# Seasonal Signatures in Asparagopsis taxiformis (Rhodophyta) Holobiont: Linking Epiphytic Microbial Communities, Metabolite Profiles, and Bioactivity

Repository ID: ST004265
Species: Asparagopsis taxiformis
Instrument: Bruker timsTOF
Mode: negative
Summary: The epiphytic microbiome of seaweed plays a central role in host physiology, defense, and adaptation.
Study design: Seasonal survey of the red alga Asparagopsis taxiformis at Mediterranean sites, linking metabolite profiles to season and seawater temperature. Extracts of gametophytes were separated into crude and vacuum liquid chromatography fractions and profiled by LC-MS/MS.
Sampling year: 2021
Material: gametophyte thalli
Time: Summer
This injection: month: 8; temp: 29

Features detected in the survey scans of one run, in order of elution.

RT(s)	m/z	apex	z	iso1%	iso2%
319	339.003	1.7e3	-	-	-
319	512.980	1.3e3	-	-	-
320	301.052	3.2e3	-	-	-
321	321.081	1.4e3	-	-	-
324	144.965	1.5e3	-	-	-
324	201.026	1.3e3	-	-	-
325	480.174	3.0e3	-	-	-
325	454.176	1.5e3	-	-	-
325	522.186	1.3e3	-	-	-
330	306.171	2.6e3	-	-	-
335	156.943	1.7e3	-	-	-
335	299.163	1.5e3	-	-	-
338	434.846	2.2e3	-	-	-
338	118.952	1.5e3	-	-	-
340	306.897	1.6e3	-	-	-
343	270.943	1.9e3	-	-	-
343	204.971	1.6e3	-	-	-
344	161.100	1.5e3	-	-	-
344	195.139	1.4e3	-	-	-
346	536.584	1.4e3	-	-	-
346	264.908	1.3e3	-	-	-
347	244.906	2.7e3	-	-	-
347	176.895	1.1e3	-	-	-
349	416.899	1.2e3	-	-	-
350	376.907	2.0e3	-	-	-
353	465.174	2.1e3	-	-	-
356	244.875	1.8e3	-	-	-
357	481.191	2.7e3	-	-	-
357	143.915	1.6e3	-	-	-
359	138.910	1.4e3	-	-	-
359	237.098	1.3e3	-	-	-
361	456.834	2.0e3	-	-	-
361	166.957	1.8e3	-	-	-
362	506.832	2.5e3	-	-	-
362	241.217	1.5e3	-	-	-
363	255.160	2.8e3	-	-	-
365	347.887	1.5e3	-	-	-
366	154.947	1.5e3	-	-	-
368	211.170	3.2e3	-	-	-
368	134.973	1.4e3	-	-	-
370	377.106	2.3e3	-	-	-
371	473.224	1.9e3	-	-	-
372	246.942	2.1e3	-	-	-
372	184.968	1.7e3	-	-	-
372	612.796	1.5e3	-	-	-
376	297.207	2.8e3	-	-	-
376	416.842	2.4e3	-	-	-
377	246.898	2.3e3	-	-	-
377	114.934	2.2e3	-	-	-
377	220.147	1.9e3	-	-	-
378	310.878	3.0e3	-	-	-
379	546.825	1.5e3	-	-	-
380	239.060	2.5e3	-	-	-
383	392.855	1.6e3	-	-	-
384	347.887	1.3e3	-	-	-
389	341.179	2.2e3	-	-	-
389	264.908	1.4e3	-	-	-
390	350.870	3.1e3	-	-	-
390	352.863	2.2e3	-	-	-
390	286.891	2.0e3	-	-	-
390	310.935	1.7e3	-	-	-
391	278.138	3.1e3	-	-	-
392	118.952	1.5e3	-	-	-
393	185.155	2.0e3	-	-	-
393	285.146	1.6e3	-	-	-
396	535.239	2.4e3	-	-	-
396	144.965	1.6e3	-	-	-
397	429.154	1.9e3	-	-	-
397	217.003	1.3e3	-	-	-
399	423.140	2.4e3	-	-	-
399	611.209	2.3e3	-	-	-
400	261.135	2.7e3	-	-	-
400	350.234	1.9e3	-	-	-
403	334.206	2.9e3	-	-	-
405	473.327	1.9e3	-	-	-
405	295.228	1.9e3	-	-	-
405	236.106	1.3e3	-	-	-
406	577.269	1.8e3	-	-	-
407	549.253	2.3e3	-	-	-
409	551.240	1.9e3	-	-	-
409	711.192	1.9e3	-	-	-
410	431.221	3.0e3	-	-	-
411	285.146	3.0e3	-	-	-
411	619.289	2.8e3	-	-	-
411	561.253	2.4e3	-	-	-
411	429.297	1.9e3	-	-	-
411	134.973	1.2e3	-	-	-
415	433.259	2.5e3	-	-	-
415	469.257	2.4e3	-	-	-
416	709.225	3.1e3	-	-	-
416	579.243	2.5e3	-	-	-
418	435.143	3.0e3	-	-	-
418	473.326	2.6e3	-	-	-
418	563.089	1.8e3	-	-	-
418	523.096	1.7e3	-	-	-
418	369.171	1.6e3	-	-	-
419	342.265	2.5e3	-	-	-
419	293.212	1.4e3	-	-	-
421	433.164	1.4e3	-	-	-
421	317.212	1.3e3	-	-	-
